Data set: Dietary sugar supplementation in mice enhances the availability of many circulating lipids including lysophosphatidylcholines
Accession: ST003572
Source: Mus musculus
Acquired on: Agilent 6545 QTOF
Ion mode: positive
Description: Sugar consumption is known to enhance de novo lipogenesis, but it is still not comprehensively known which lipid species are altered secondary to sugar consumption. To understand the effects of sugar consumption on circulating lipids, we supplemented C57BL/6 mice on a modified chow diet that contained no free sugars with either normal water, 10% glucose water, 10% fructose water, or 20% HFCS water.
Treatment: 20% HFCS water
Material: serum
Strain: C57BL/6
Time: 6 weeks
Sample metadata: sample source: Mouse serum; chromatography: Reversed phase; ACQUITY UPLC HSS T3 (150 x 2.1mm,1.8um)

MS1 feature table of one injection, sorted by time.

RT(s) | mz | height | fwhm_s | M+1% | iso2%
1226 | 369.4 | 5.2e2 | 11 | - | -
1226 | 593.6 | 8.8e2 | 6 | - | -
1227 | 766.6 | 4.7e2 | 8 | 70 | -
1227 | 760.6 | 4.5e2 | 4 | - | -
1227 | 771.6 | 1.0e3 | 9 | 62 | -
1228 | 680.7 | 1.4e3 | 6 | 46 | -
1228 | 615.6 | 9.9e2 | 6 | 49 | -
1228 | 694.7 | 7.3e2 | 7 | - | -
1228 | 792.6 | 2.7e2 | 4 | - | -
1229 | 766.7 | 4.8e2 | 3 | - | -
1229 | 594.6 | 4.1e2 | 6 | - | -
1229 | 816.7 | 3.5e2 | 7 | - | -
1229 | 617.5 | 4.7e2 | 6 | - | -
1229 | 695.7 | 4.1e2 | 4 | - | -
1232 | 797.6 | 6.9e2 | 7 | 50 | -
1233 | 242.9 | 3.8e2 | 7 | - | -
1233 | 672.5 | 5.1e2 | 4 | - | -
1234 | 288.9 | 4.1e2 | 9 | - | -
1234 | 704.5 | 4.6e2 | 34 | - | -
1235 | 671.5 | 1.7e3 | 5 | 47 | -
1235 | 666.6 | 7.0e2 | 5 | 47 | -
1235 | 687.5 | 5.1e2 | 5 | - | -
1235 | 484.4 | 4.9e2 | 19 | - | -
1235 | 473.4 | 4.5e2 | 4 | - | -
1235 | 677.5 | 4.1e2 | 9 | - | -
1238 | 620.5 | 7.8e2 | 5 | - | -
1238 | 748.5 | 2.8e2 | 4 | - | -
1238 | 658.6 | 5.3e2 | 5 | - | -
1238 | 850.7 | 4.8e2 | 6 | - | -
1238 | 635.5 | 3.3e2 | 5 | - | -
1239 | 794.7 | 4.3e2 | 5 | - | -
1239 | 902.7 | 3.3e2 | 2 | - | -
1239 | 766.5 | 2.7e2 | 5 | - | -
1239 | 619.5 | 1.5e3 | 6 | - | -
1239 | 716.4 | 3.6e2 | 32 | - | -
1239 | 579.5 | 3.1e2 | 2 | - | -
1240 | 899.8 | 3.6e2 | 5 | - | -
1240 | 614.6 | 5.8e2 | 5 | - | -
1240 | 594.5 | 2.8e2 | 3 | - | -
1242 | 802.6 | 6.1e2 | 5 | 59 | -
